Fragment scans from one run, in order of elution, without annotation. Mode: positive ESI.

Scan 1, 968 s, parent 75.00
51.0205 ... 21
53.0020 ... 102
53.0378 ... 55
55.0531 ... 26
56.0507 ... 61
58.0659 ... 58
59.0488 ... 1000
60.0419 ... 54
60.0788 ... 68
61.0289 ... 252
69.0445 ... 304
69.8450 ... 30
70.0637 ... 49
72.0430 ... 40
72.0800 ... 40

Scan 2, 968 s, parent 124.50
58.0658 ... 579
59.0510 ... 254
59.0736 ... 229
65.0402 ... 235
72.0822 ... 147
73.0662 ... 163
77.0390 ... 120
79.0542 ... 87
81.0705 ... 79
91.0555 ... 91
93.0658 ... 95
96.0778 ... 86
108.0827 ... 109
109.1050 ... 85
118.0866 ... 1000
121.0296 ... 202
121.0908 ... 89
122.0959 ... 113

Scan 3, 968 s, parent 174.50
59.0497 ... 184
73.0653 ... 276
105.0696 ... 287
107.0488 ... 204
130.0672 ... 182
135.0462 ... 748
135.1055 ... 362
149.0238 ... 654
152.1447 ... 173
156.0865 ... 163
157.0872 ... 247
158.0942 ... 178
158.1553 ... 1000
163.0400 ... 192
163.1252 ... 222
170.0950 ... 202
171.1139 ... 177
172.1160 ... 184

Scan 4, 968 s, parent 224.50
55.0535 ... 203
73.0644 ... 196
79.0537 ... 201
91.0524 ... 216
93.0693 ... 191
111.1178 ... 195
149.0230 ... 986
159.0668 ... 300
165.0568 ... 506
205.1577 ... 1000
206.1652 ... 232
207.0322 ... 185
207.1624 ... 299
214.0861 ... 188
214.2537 ... 198
217.1082 ... 247
220.1845 ... 406
221.1850 ... 195

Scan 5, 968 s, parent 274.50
57.0697 ... 29
119.0485 ... 24
121.0298 ... 33
149.0244 ... 1000
150.0284 ... 157
201.0466 ... 34
205.0873 ... 64
256.2996 ... 119
257.3022 ... 31
259.2103 ... 22
261.2246 ... 32
270.2826 ... 23

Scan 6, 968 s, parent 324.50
107.0499 ... 200
112.8963 ... 189
169.0494 ... 487
243.1221 ... 252
279.2318 ... 269
297.2491 ... 176
299.1828 ... 163
302.3044 ... 487
307.2543 ... 198
310.2460 ... 165
311.2127 ... 237
312.2321 ... 206
312.3241 ... 495
313.3285 ... 172
314.3416 ... 452
318.3008 ... 182
320.2953 ... 1000
321.2967 ... 305

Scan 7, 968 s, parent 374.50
119.0499 ... 460
129.0565 ... 263
149.0250 ... 1000
201.0498 ... 233
248.2039 ... 203
257.0735 ... 609
267.0014 ... 237
267.1265 ... 211
343.0786 ... 204
351.1958 ... 297
353.2128 ... 728
355.0725 ... 253
355.1614 ... 497
359.1551 ... 265
365.2786 ... 385
367.1879 ... 232
369.2068 ... 202
370.2961 ... 243

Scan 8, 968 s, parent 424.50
112.8950 ... 484
119.0476 ... 598
119.0824 ... 422
147.0678 ... 400
185.1184 ... 903
221.0860 ... 413
267.1204 ... 960
343.0695 ... 868
389.2553 ... 396
409.1707 ... 1000
410.1640 ... 522
410.3260 ... 514
414.3098 ... 722
415.1227 ... 709
415.2105 ... 451
415.3158 ... 399
416.1273 ... 399
420.3118 ... 674

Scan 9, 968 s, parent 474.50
104.1074 ... 136
127.0750 ... 229
184.0739 ... 1000
221.0821 ... 89
311.2594 ... 90
341.0192 ... 345
343.0725 ... 138
415.3111 ... 113
429.0838 ... 208
431.0881 ... 126
445.1210 ... 302
446.1131 ... 149
447.1243 ... 139
451.2051 ... 132
453.1710 ... 224
454.3112 ... 112
461.2282 ... 94
462.1491 ... 107

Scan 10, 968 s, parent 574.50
337.2770 ... 214
428.1638 ... 150
483.1309 ... 167
485.1608 ... 181
521.2073 ... 161
522.2083 ... 124
528.1812 ... 303
542.1935 ... 354
543.1930 ... 159
556.2803 ... 188
559.3112 ... 162
560.2039 ... 1000
561.2047 ... 435
562.2166 ... 124
563.3279 ... 124
564.3140 ... 218
565.3287 ... 165
570.3325 ... 129

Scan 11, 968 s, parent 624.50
221.0851 ... 107
343.0770 ... 265
355.0728 ... 379
356.0734 ... 215
357.0752 ... 117
484.1316 ... 219
584.1398 ... 301
585.1478 ... 136
610.1885 ... 585
611.1896 ... 400
612.1843 ... 340
613.1877 ... 115
616.1708 ... 1000
616.4288 ... 114
617.1682 ... 375
617.3689 ... 245
618.1713 ... 198
619.3790 ... 104

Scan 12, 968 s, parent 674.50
329.1500 ... 458
341.0176 ... 260
343.0739 ... 234
429.0905 ... 334
543.2246 ... 185
643.4229 ... 189
654.1180 ... 191
657.3426 ... 264
658.3222 ... 257
659.3276 ... 240
660.4525 ... 330
661.2479 ... 283
661.3895 ... 1000
662.3983 ... 469
663.3777 ... 217
664.4169 ... 350
667.3517 ... 307
671.2953 ... 218

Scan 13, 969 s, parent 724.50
184.0737 ... 205
343.0711 ... 300
345.0684 ... 183
425.1378 ... 158
701.2111 ... 235
701.3748 ... 241
701.5544 ... 445
703.3815 ... 170
704.4880 ... 361
705.4170 ... 557
706.4283 ... 465
708.4224 ... 229
709.4125 ... 500
710.4011 ... 262
715.8249 ... 159
717.2111 ... 1000
718.2250 ... 434
721.4380 ... 159

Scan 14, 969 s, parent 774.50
281.0520 ... 268
343.0717 ... 473
751.3332 ... 322
757.1988 ... 275
758.2157 ... 616
759.2122 ... 580
760.2163 ... 478
760.2747 ... 277
760.5013 ... 375
761.4573 ... 276
762.4260 ... 250
764.4409 ... 340
768.3953 ... 252
768.5069 ... 251
769.4427 ... 758
769.5150 ... 279
770.4420 ... 252
772.5439 ... 1000

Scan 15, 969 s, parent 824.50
343.0738 ... 649
415.1268 ... 328
425.1424 ... 344
532.2817 ... 321
564.3214 ... 341
678.7556 ... 287
801.2892 ... 547
805.4197 ... 427
810.4249 ... 299
812.5319 ... 683
813.4775 ... 333
814.4298 ... 333
816.5660 ... 1000
817.5876 ... 301
818.4468 ... 349
818.9831 ... 410
819.3793 ... 874
820.4041 ... 636

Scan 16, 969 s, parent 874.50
343.0742 ... 549
547.3516 ... 311
548.8962 ... 313
558.4778 ... 315
580.2647 ... 460
602.4833 ... 325
618.4569 ... 314
857.5049 ... 733
859.6396 ... 345
860.4804 ... 474
860.6102 ... 1000
860.9625 ... 499
863.4125 ... 697
863.5800 ... 347
865.3900 ... 413
868.5010 ... 459
869.2729 ... 348
869.4795 ... 523

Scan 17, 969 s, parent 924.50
343.0760 ... 723
647.1887 ... 540
692.3787 ... 894
901.4666 ... 787
902.6005 ... 553
904.6132 ... 810
906.2441 ... 593
906.5871 ... 512
907.4395 ... 1000
908.4199 ... 470
908.4830 ... 491
909.5817 ... 597
911.3699 ... 511
917.3545 ... 663
920.2776 ... 514
920.3391 ... 452
920.6703 ... 471
922.5316 ... 901

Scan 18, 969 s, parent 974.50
343.0703 ... 312
532.2762 ... 290
696.3781 ... 276
708.3452 ... 278
766.3001 ... 261
951.2846 ... 373
951.4741 ... 390
953.3067 ... 451
954.3180 ... 341
960.1568 ... 260
960.8912 ... 568
963.6108 ... 260
965.5493 ... 392
966.5028 ... 292
969.5731 ... 1000
970.2998 ... 260
970.9160 ... 359
972.5829 ... 294

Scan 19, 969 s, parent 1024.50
343.0729 ... 476
416.2129 ... 625
532.2799 ... 648
1000.8536 ... 783
1003.3561 ... 624
1003.4700 ... 624
1006.9225 ... 573
1010.5506 ... 500
1011.4688 ... 659
1012.5403 ... 944
1013.5982 ... 476
1014.5996 ... 867
1015.2834 ... 657
1019.5758 ... 1000
1020.5695 ... 526
1020.8781 ... 792
1021.5749 ... 475
1022.7533 ... 788

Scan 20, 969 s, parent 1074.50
343.0761 ... 787
416.2146 ... 787
1044.4781 ... 557
1050.9109 ... 686
1051.5371 ... 562
1053.5358 ... 592
1056.2355 ... 438
1058.4176 ... 1000
1061.6681 ... 499
1062.8398 ... 811
1063.2920 ... 499
1063.5986 ... 999
1064.4888 ... 754
1065.5806 ... 691
1066.0763 ... 438
1067.8938 ... 438
1069.7406 ... 563
1070.0640 ... 563

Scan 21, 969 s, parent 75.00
53.0011 ... 90
53.0378 ... 94
54.0373 ... 24
55.0505 ... 25
56.0499 ... 33
59.0490 ... 1000
60.0495 ... 74
60.0815 ... 48
61.0286 ... 131
65.0357 ... 23
69.0443 ... 214
70.0645 ... 75
72.0437 ... 38
72.0808 ... 109
73.0623 ... 67

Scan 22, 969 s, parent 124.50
55.0550 ... 90
58.0661 ... 630
59.0505 ... 318
59.0740 ... 221
65.0393 ... 213
66.0463 ... 93
72.0814 ... 175
73.0655 ... 319
77.0397 ... 110
91.0539 ... 133
93.0364 ... 85
107.0708 ... 91
108.0814 ... 103
118.0872 ... 1000
119.0886 ... 99
121.0316 ... 170
121.0942 ... 182
122.0964 ... 138

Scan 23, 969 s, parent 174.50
59.0497 ... 144
73.0655 ... 270
84.9589 ... 150
91.0539 ... 174
107.0475 ... 194
117.0656 ... 148
133.0639 ... 193
135.0442 ... 465
135.1071 ... 297
149.0249 ... 725
152.1466 ... 170
158.0981 ... 144
158.1543 ... 1000
159.1547 ... 150
161.0950 ... 162
163.0419 ... 151
163.1236 ... 350
167.0690 ... 159

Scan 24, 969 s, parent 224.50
91.0536 ... 207
93.0704 ... 295
95.0856 ... 221
129.0670 ... 208
145.0977 ... 177
149.0227 ... 918
159.0664 ... 238
165.0554 ... 316
173.0796 ... 232
177.0582 ... 252
205.1579 ... 1000
207.1602 ... 199
214.0907 ... 189
214.2538 ... 286
217.1133 ... 265
219.1768 ... 169
220.1820 ... 294
222.1103 ... 336

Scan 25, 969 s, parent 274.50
57.0701 ... 33
121.0295 ... 35
133.1003 ... 23
149.0234 ... 1000
150.0261 ... 139
175.1049 ... 24
201.0466 ... 57
205.0856 ... 77
253.1783 ... 20
255.2320 ... 23
256.2991 ... 109
257.3033 ... 29

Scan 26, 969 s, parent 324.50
91.0513 ... 188
112.8957 ... 159
169.0500 ... 579
211.2039 ... 160
243.1233 ... 425
277.2239 ... 184
279.2338 ... 365
297.2401 ... 221
299.1935 ... 217
302.3025 ... 332
307.2445 ... 235
311.2181 ... 290
312.3242 ... 571
313.2478 ... 201
314.3420 ... 350
318.2978 ... 182
320.2941 ... 1000
321.2988 ... 284

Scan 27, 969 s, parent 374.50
119.0492 ... 380
149.0234 ... 856
167.0362 ... 201
248.2002 ... 209
257.0737 ... 1000
258.0735 ... 189
267.1251 ... 262
353.2104 ... 782
354.2113 ... 201
355.0716 ... 497
355.1547 ... 365
356.0685 ... 192
358.2933 ... 347
359.1569 ... 236
359.2943 ... 226
365.2838 ... 297
367.1954 ... 287
370.2964 ... 436

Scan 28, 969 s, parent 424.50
112.8943 ... 483
119.0477 ... 799
119.0837 ... 417
149.0219 ... 458
207.0308 ... 319
267.1202 ... 694
343.0704 ... 813
369.2659 ... 422
377.1634 ... 321
393.2990 ... 325
408.2864 ... 477
409.1604 ... 837
410.3226 ... 401
413.2300 ... 311
415.1173 ... 1000
415.2504 ... 336
416.1190 ... 416
420.3017 ... 859

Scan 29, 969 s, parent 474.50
104.1056 ... 169
127.0734 ... 110
184.0728 ... 1000
185.0786 ... 74
341.0141 ... 228
342.0111 ... 76
343.0691 ... 76
429.0816 ... 125
430.0872 ... 72
445.1170 ... 168
446.1221 ... 93
447.1159 ... 85
453.1666 ... 101
461.2323 ... 79
462.1538 ... 68
465.3282 ... 175
466.3325 ... 89
467.3266 ... 90

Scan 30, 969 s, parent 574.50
337.2753 ... 314
427.1544 ... 139
446.1671 ... 139
483.1199 ... 231
485.1584 ... 238
521.2025 ... 153
528.1765 ... 344
529.1878 ... 163
542.1909 ... 486
543.1948 ... 145
556.2896 ... 271
557.3701 ... 159
560.2036 ... 1000
561.2045 ... 252
561.2751 ... 159
564.2982 ... 154
565.3220 ... 157
572.4006 ... 140

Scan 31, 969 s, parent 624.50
221.0835 ... 143
343.0730 ... 260
355.0707 ... 448
356.0720 ... 140
357.0714 ... 114
484.1311 ... 118
485.1315 ... 108
584.1401 ... 281
607.3658 ... 99
609.4239 ... 109
610.1849 ... 692
611.1824 ... 552
612.1814 ... 335
613.1876 ... 102
616.1685 ... 1000
617.1722 ... 421
617.3667 ... 259
618.1683 ... 208

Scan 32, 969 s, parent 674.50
329.1441 ... 656
341.0160 ... 230
343.0712 ... 474
347.1153 ... 202
427.3514 ... 229
429.0925 ... 500
543.2208 ... 234
654.1207 ... 200
655.3475 ... 325
657.2507 ... 236
659.2501 ... 208
660.4634 ... 369
661.2406 ... 472
661.3921 ... 1000
662.3800 ... 563
663.3851 ... 446
664.1500 ... 244
669.3204 ... 223

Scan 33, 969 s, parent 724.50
184.0727 ... 188
343.0712 ... 310
513.1238 ... 182
687.4433 ... 196
701.3604 ... 197
701.5580 ... 356
703.5598 ... 196
705.4164 ... 571
706.4335 ... 385
707.4235 ... 241
708.3536 ... 198
709.4111 ... 275
710.4257 ... 269
717.2166 ... 1000
718.2145 ... 416
718.4055 ... 199
719.2178 ... 267
719.3304 ... 209

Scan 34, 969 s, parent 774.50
343.0767 ... 733
415.1185 ... 500
533.2852 ... 458
750.4639 ... 490
751.4573 ... 459
752.4414 ... 642
753.3928 ... 428
754.4296 ... 591
758.2189 ... 923
759.2189 ... 892
760.2097 ... 725
761.2034 ... 460
762.4999 ... 412
763.4592 ... 414
768.4796 ... 412
769.4317 ... 1000
770.4364 ... 431
772.5370 ... 816

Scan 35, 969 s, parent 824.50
415.1232 ... 333
425.1312 ... 304
532.2786 ... 756
533.2935 ... 517
802.4522 ... 307
806.4106 ... 278
807.5864 ... 417
810.4021 ... 325
813.4686 ... 513
814.4589 ... 433
814.5365 ... 342
816.4406 ... 420
816.5738 ... 1000
817.5778 ... 312
819.3883 ... 672
820.3958 ... 406
821.3776 ... 467
822.3622 ... 282

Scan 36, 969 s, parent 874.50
343.0743 ... 513
580.2765 ... 389
853.4171 ... 335
854.6650 ... 335
855.3889 ... 320
856.3806 ... 388
856.5425 ... 422
857.4935 ... 336
858.4760 ... 372
859.4070 ... 437
860.2866 ... 305
860.5864 ... 1000
863.3843 ... 576
864.9345 ... 303
865.4067 ... 407
867.4615 ... 371
868.5683 ... 304
871.5134 ... 577

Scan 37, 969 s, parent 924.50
343.0706 ... 546
694.3602 ... 426
901.4407 ... 420
904.5937 ... 776
904.6246 ... 600
905.4341 ... 467
907.2460 ... 1000
907.4547 ... 597
909.5415 ... 601
913.3056 ... 443
913.4453 ... 400
915.5113 ... 665
917.3247 ... 625
917.4409 ... 782
920.3422 ... 402
921.5262 ... 762
921.9996 ... 424
922.3188 ... 424

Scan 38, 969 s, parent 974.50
532.2781 ... 370
950.7219 ... 511
951.3105 ... 395
953.2953 ... 456
955.1031 ... 394
955.5168 ... 395
958.5511 ... 558
958.8252 ... 395
960.5709 ... 633
961.4070 ... 396
963.3417 ... 498
964.4140 ... 416
964.5222 ... 418
966.4185 ... 396
966.5220 ... 458
966.8844 ... 540
969.5659 ... 1000
970.5730 ... 520

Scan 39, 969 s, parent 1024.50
343.0740 ... 517
416.2119 ... 344
532.2842 ... 437
1001.5606 ... 400
1002.0886 ... 333
1006.5637 ... 781
1007.5485 ... 365
1009.5911 ... 417
1010.4813 ... 1000
1012.5908 ... 418
1013.5897 ... 433
1014.6075 ... 452
1017.5472 ... 436
1018.5876 ... 386
1020.4261 ... 353
1021.6506 ... 434
1022.3549 ... 401
1022.6144 ... 502

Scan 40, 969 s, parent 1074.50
343.0746 ... 633
416.2152 ... 720
532.2689 ... 662
580.2759 ... 637
616.1838 ... 493
1057.2161 ... 861
1057.6411 ... 894
1058.8555 ... 570
1059.4924 ... 752
1063.6208 ... 822
1064.5634 ... 1000
1066.4064 ... 500
1067.3406 ... 433
1067.4774 ... 572
1068.4651 ... 501
1069.5070 ... 758
1070.4141 ... 501
1072.6462 ... 434

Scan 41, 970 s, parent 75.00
51.0224 ... 54
53.0017 ... 162
53.0391 ... 83
58.0356 ... 69
58.0662 ... 159
59.0499 ... 1000
60.0454 ... 78
60.0808 ... 168
61.0290 ... 115
65.0389 ... 51
67.9918 ... 21
69.0443 ... 206
70.0629 ... 117
72.0455 ... 43
72.0806 ... 65
73.0634 ... 33

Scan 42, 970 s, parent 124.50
55.0554 ... 54
58.0663 ... 649
59.0500 ... 183
59.0730 ... 161
65.0397 ... 183
70.0669 ... 75
72.0822 ... 101
73.0656 ... 127
79.0565 ... 59
81.0683 ... 70
93.0358 ... 76
100.0762 ... 52
108.0830 ... 76
118.0871 ... 1000
119.0903 ... 104
120.0834 ... 70
121.0304 ... 164
122.0947 ... 74

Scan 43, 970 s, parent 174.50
57.0699 ... 191
73.0638 ... 168
105.0681 ... 269
107.0470 ... 194
117.0651 ... 166
129.0704 ... 174
133.0623 ... 222
135.0444 ... 325
135.1040 ... 259
149.0230 ... 660
149.1093 ... 144
150.0276 ... 150
152.1447 ... 161
157.0889 ... 176
158.1514 ... 1000
163.0361 ... 284
167.0790 ... 146
170.0937 ... 176

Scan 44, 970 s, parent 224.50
73.0648 ... 170
77.0393 ... 251
93.0698 ... 200
111.1176 ... 166
145.1064 ... 170
149.0248 ... 1000
159.0654 ... 355
165.0588 ... 245
203.1410 ... 201
205.1598 ... 845
207.1719 ... 240
209.1555 ... 184
214.2573 ... 245
217.1106 ... 227
218.1210 ... 193
219.1732 ... 194
220.1822 ... 467
222.1135 ... 186

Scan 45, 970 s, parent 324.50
98.9846 ... 166
141.0553 ... 174
169.0520 ... 536
187.0633 ... 189
191.1772 ... 181
212.2413 ... 186
243.1246 ... 212
279.2342 ... 213
297.1512 ... 174
300.3326 ... 165
302.3073 ... 283
304.3042 ... 209
312.3306 ... 464
314.3445 ... 444
317.1183 ... 261
318.3010 ... 356
320.2970 ... 1000
321.3004 ... 258

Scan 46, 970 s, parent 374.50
115.0533 ... 144
119.0493 ... 199
149.0238 ... 458
193.1020 ... 240
201.0444 ... 152
257.0731 ... 1000
258.0775 ... 185
266.9993 ... 133
351.1991 ... 147
353.2106 ... 574
355.0732 ... 253
355.1574 ... 261
358.2826 ... 142
359.1575 ... 322
365.2804 ... 182
367.1861 ... 214
370.2967 ... 305
371.3026 ... 185

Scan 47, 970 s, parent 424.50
112.8934 ... 535
119.0475 ... 326
131.0755 ... 262
185.1167 ... 312
267.1195 ... 494
295.0999 ... 339
343.0741 ... 498
377.1624 ... 500
387.1775 ... 304
397.2645 ... 231
402.2329 ... 269
405.2557 ... 234
407.2900 ... 363
409.1671 ... 415
414.3036 ... 516
415.1224 ... 1000
415.2116 ... 258
420.3107 ... 346

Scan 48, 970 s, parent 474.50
104.1081 ... 186
125.0007 ... 46
127.0757 ... 91
184.0740 ... 1000
185.0770 ... 68
207.0346 ... 47
221.0856 ... 64
311.2618 ... 66
341.0186 ... 186
342.0187 ... 47
369.1223 ... 76
429.0873 ... 116
430.0910 ... 50
443.1732 ... 46
445.1214 ... 182
446.1205 ... 98
453.1637 ... 97
464.2825 ... 50

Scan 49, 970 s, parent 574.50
337.2731 ... 427
483.1177 ... 301
485.1562 ... 211
521.1989 ... 158
528.1762 ... 347
529.1784 ... 163
542.1932 ... 415
543.1872 ... 140
552.4077 ... 125
555.3657 ... 125
556.2825 ... 283
557.2745 ... 153
560.2032 ... 1000
561.2075 ... 423
561.2783 ... 157
562.2625 ... 173
564.3074 ... 192
568.1450 ... 141

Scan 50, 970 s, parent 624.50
221.0843 ... 132
281.0502 ... 108
343.0750 ... 253
355.0682 ... 360
484.1249 ... 118
584.1431 ... 279
585.1525 ... 115
607.3705 ... 109
610.1847 ... 707
611.1780 ... 405
612.1824 ... 260
613.1790 ... 116
616.1682 ... 1000
616.4066 ... 118
617.1714 ... 379
617.3654 ... 257
618.1716 ... 167
619.3858 ... 124

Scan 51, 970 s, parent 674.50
329.1508 ... 374
341.0226 ... 250
343.0764 ... 200
429.0852 ... 391
543.2227 ... 160
544.2025 ... 155
643.4108 ... 216
644.4148 ... 163
654.1401 ... 143
657.3356 ... 251
659.2724 ... 255
659.3524 ... 208
660.4560 ... 331
661.2415 ... 533
661.3917 ... 1000
662.4026 ... 434
663.3998 ... 251
667.1799 ... 193

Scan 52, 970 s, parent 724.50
184.0721 ... 204
343.0732 ... 253
687.4495 ... 155
701.2290 ... 341
701.3939 ... 205
701.5536 ... 304
702.3723 ... 173
702.5261 ... 179
703.2781 ... 183
704.4657 ... 316
705.4140 ... 411
706.4193 ... 206
707.4210 ... 316
709.3997 ... 227
710.4104 ... 291
717.2133 ... 1000
718.2187 ... 340
718.5295 ... 176

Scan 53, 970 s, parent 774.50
343.0750 ... 386
532.2910 ... 470
533.2913 ... 353
750.4950 ... 429
751.4644 ... 432
752.4631 ... 329
753.4608 ... 495
755.4286 ... 343
758.2314 ... 778
759.2299 ... 638
760.2172 ... 409
762.5555 ... 356
764.3524 ... 305
766.4653 ... 256
767.4301 ... 383
768.4908 ... 256
769.4323 ... 719
772.5370 ... 1000

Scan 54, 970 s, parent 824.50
343.0771 ... 401
415.1259 ... 270
532.2800 ... 546
801.3009 ... 277
801.5097 ... 347
806.4584 ... 349
807.4776 ... 378
810.3685 ... 278
812.5237 ... 701
813.4997 ... 463
814.4816 ... 464
815.4171 ... 504
816.5700 ... 1000
817.4176 ... 352
817.5681 ... 380
819.3758 ... 720
820.5499 ... 395
822.4427 ... 449

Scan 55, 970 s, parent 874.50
532.2697 ... 601
647.2011 ... 416
852.5594 ... 361
853.6497 ... 413
854.3786 ... 394
856.5468 ... 397
857.3892 ... 729
857.4724 ... 748
859.4068 ... 727
860.5920 ... 1000
862.5597 ... 530
863.4076 ... 616
864.4265 ... 617
865.4956 ... 415
866.4929 ... 383
866.6091 ... 430
868.4832 ... 501
869.3665 ... 533

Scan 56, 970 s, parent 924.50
343.0682 ... 412
532.2764 ... 611
673.1998 ... 381
702.3218 ... 392
901.4413 ... 649
902.5521 ... 425
903.6051 ... 501
904.3405 ... 424
904.6328 ... 1000
905.6079 ... 740
907.2573 ... 667
908.2451 ... 369
908.4033 ... 557
908.5552 ... 516
917.3444 ... 448
921.3428 ... 428
922.3587 ... 371
922.6218 ... 672

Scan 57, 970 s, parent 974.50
343.0744 ... 693
532.2733 ... 757
533.2850 ... 425
951.3030 ... 503
952.3008 ... 587
956.4696 ... 526
957.6536 ... 608
958.4929 ... 487
960.4570 ... 489
963.4711 ... 484
964.3167 ... 525
965.5287 ... 938
967.5559 ... 833
967.9249 ... 486
969.5713 ... 1000
970.5585 ... 510
971.4060 ... 648
974.5139 ... 406

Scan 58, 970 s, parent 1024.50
343.0759 ... 509
398.2043 ... 647
532.2794 ... 701
647.1961 ... 499
1001.3856 ... 616
1008.0904 ... 621
1009.2847 ... 992
1009.9717 ... 871
1010.5892 ... 655
1011.1678 ... 749
1012.0679 ... 812
1013.5527 ... 530
1013.6050 ... 621
1014.3987 ... 749
1014.5862 ... 873
1018.5880 ... 1000
1019.4265 ... 625
1022.3233 ... 560

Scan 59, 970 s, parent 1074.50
343.0805 ... 574
494.3157 ... 414
532.2818 ... 823
1053.5184 ... 654
1054.6294 ... 549
1055.4771 ... 504
1056.1453 ... 950
1056.5175 ... 1000
1058.6378 ... 502
1059.1332 ... 500
1059.5806 ... 403
1059.8824 ... 501
1060.9631 ... 504
1062.4551 ... 553
1063.3197 ... 554
1066.6761 ... 456
1068.5497 ... 553
1074.4910 ... 635

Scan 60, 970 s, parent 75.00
53.0031 ... 68
53.0403 ... 54
55.0553 ... 77
56.0496 ... 37
59.0510 ... 1000
60.0460 ... 63
60.0683 ... 23
60.0820 ... 69
61.0399 ... 119
65.0388 ... 40
68.0504 ... 28
69.0448 ... 188
70.0666 ... 90

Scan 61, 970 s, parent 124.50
58.0653 ... 643
59.0497 ... 296
59.0722 ... 269
65.0398 ... 202
67.0538 ... 84
69.0688 ... 80
72.0806 ... 82
73.0651 ... 229
77.0403 ... 138
79.0539 ... 66
91.0571 ... 164
108.0788 ... 70
114.0953 ... 111
118.0872 ... 1000
119.0881 ... 141
120.0797 ... 95
121.0288 ... 159
122.0945 ... 85

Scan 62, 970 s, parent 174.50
65.0374 ... 372
73.0638 ... 306
77.0383 ... 501
79.0524 ... 405
91.0526 ... 469
93.0628 ... 390
102.0897 ... 409
105.0680 ... 563
107.0472 ... 589
115.0516 ... 400
117.0605 ... 404
128.0635 ... 327
135.0419 ... 1000
135.0981 ... 621
141.0753 ... 380
149.0230 ... 811
158.1521 ... 977
170.0975 ... 457

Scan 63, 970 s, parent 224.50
69.0693 ... 170
79.0543 ... 146
91.0541 ... 170
93.0693 ... 172
121.0644 ... 161
133.1004 ... 173
149.0244 ... 812
159.0657 ... 215
165.0562 ... 313
173.0790 ... 215
181.0856 ... 182
203.1407 ... 181
205.1585 ... 1000
206.1633 ... 161
217.1130 ... 190
219.1756 ... 216
220.1819 ... 264
222.1070 ... 208

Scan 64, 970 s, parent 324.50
112.8959 ... 256
169.0500 ... 597
212.2367 ... 188
243.1251 ... 336
279.2336 ... 301
293.1948 ... 190
302.3068 ... 363
307.2533 ... 202
309.1604 ... 272
311.2299 ... 259
312.3228 ... 796
313.2221 ... 293
313.3341 ... 229
314.3473 ... 408
317.1155 ... 353
318.3016 ... 549
320.2939 ... 1000
321.2992 ... 226

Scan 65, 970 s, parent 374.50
119.0479 ... 120
129.0555 ... 106
135.1077 ... 108
149.0237 ... 372
157.1009 ... 131
193.1024 ... 216
248.2022 ... 116
257.0721 ... 1000
258.0753 ... 179
341.0942 ... 137
351.1948 ... 101
353.2054 ... 430
355.0715 ... 153
355.1494 ... 173
359.1609 ... 267
367.1923 ... 120
370.2939 ... 411
371.3006 ... 115

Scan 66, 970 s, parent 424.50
112.8971 ... 170
185.1195 ... 178
257.0743 ... 245
267.1265 ... 311
343.0736 ... 251
377.1671 ... 455
401.3207 ... 182
404.2878 ... 177
409.1675 ... 384
409.2835 ... 214
414.2133 ... 159
414.3186 ... 292
415.1263 ... 1000
416.2633 ... 171
417.2173 ... 161
419.3249 ... 172
420.3126 ... 162
421.3251 ... 177

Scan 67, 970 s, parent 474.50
86.0977 ... 55
104.1082 ... 281
125.0013 ... 43
127.0765 ... 77
184.0745 ... 1000
185.0752 ... 80
221.0882 ... 44
311.2613 ... 53
341.0190 ... 129
369.1249 ... 52
429.0911 ... 126
445.1187 ... 141
446.1225 ... 75
447.1255 ... 50
452.2714 ... 63
453.1699 ... 129
454.1734 ... 50
461.2310 ... 57

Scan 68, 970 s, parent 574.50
337.2742 ... 591
338.2768 ... 153
428.1535 ... 166
483.1205 ... 247
485.1524 ... 192
521.2031 ... 168
528.1755 ... 328
529.1746 ... 193
542.1945 ... 409
543.1997 ... 203
556.2791 ... 236
557.2885 ... 218
560.2015 ... 1000
561.1975 ... 652
561.2791 ... 181
563.3230 ... 155
567.3483 ... 174
569.3026 ... 197

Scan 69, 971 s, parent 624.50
221.0833 ... 187
281.0497 ... 116
337.2791 ... 158
343.0769 ... 234
355.0721 ... 405
356.0705 ... 171
579.2896 ... 142
584.1397 ... 254
605.3711 ... 135
610.1794 ... 532
611.1764 ... 398
612.1853 ... 263
613.1695 ... 216
616.1695 ... 1000
617.1657 ... 377
617.3611 ... 298
618.1624 ... 152
618.3754 ... 110

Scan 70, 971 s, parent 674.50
329.1496 ... 456
429.0911 ... 512
430.0869 ... 190
599.3536 ... 172
643.4215 ... 238
652.3902 ... 226
653.3860 ... 186
656.4437 ... 188
657.2883 ... 173
657.4246 ... 173
659.4160 ... 214
660.4418 ... 383
661.2455 ... 499
661.3818 ... 1000
662.2391 ... 242
662.3970 ... 363
663.2488 ... 173
663.4036 ... 545

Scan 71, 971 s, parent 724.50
184.0709 ... 276
343.0753 ... 294
513.1335 ... 223
701.3795 ... 236
701.5556 ... 458
702.3521 ... 292
703.3700 ... 299
704.4856 ... 545
705.1561 ... 222
705.4157 ... 720
706.4412 ... 412
708.4377 ... 230
709.4134 ... 541
715.3684 ... 255
716.5233 ... 337
717.2178 ... 1000
718.2167 ... 503
719.2477 ... 344

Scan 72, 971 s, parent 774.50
281.0540 ... 348
343.0779 ... 554
399.1464 ... 448
415.1228 ... 468
532.2844 ... 677
750.4572 ... 436
752.4805 ... 422
753.3448 ... 541
758.2209 ... 1000
759.2208 ... 646
760.2263 ... 397
761.2282 ... 369
762.5551 ... 324
765.3961 ... 528
769.4238 ... 635
770.4437 ... 308
772.5242 ... 738
774.4959 ... 325

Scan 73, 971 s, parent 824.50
415.1323 ... 423
425.1386 ... 338
532.2744 ... 694
801.3899 ... 369
802.4391 ... 293
803.4564 ... 479
805.3260 ... 324
806.5898 ... 339
810.5576 ... 339
811.4499 ... 370
813.4733 ... 403
815.4584 ... 451
816.5747 ... 1000
817.4411 ... 342
819.3954 ... 987
820.4470 ... 343
821.4797 ... 424
822.3938 ... 502

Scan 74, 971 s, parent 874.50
343.0700 ... 361
532.2798 ... 758
544.5151 ... 298
580.2724 ... 571
599.5056 ... 327
856.4137 ... 428
857.3530 ... 606
857.5394 ... 674
860.5925 ... 1000
861.5870 ... 622
862.5605 ... 426
863.4048 ... 891
864.3948 ... 446
865.4814 ... 376
866.4755 ... 356
866.5295 ... 356
868.4230 ... 356
871.4415 ... 392

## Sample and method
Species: Homo sapiens
MS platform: TripleTOF 5600+
Material: serum
Method: SWATH positive mode
Clinical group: NASH with hepatocellular carcinoma
Project: Metabolomics and Lipidomics Screening Reveal Reprogrammed Signaling Pathways toward Cancer Development in Non-Alcoholic Steatohepatitis
Tags: NASH, HCC, Cancer, Metabolomics
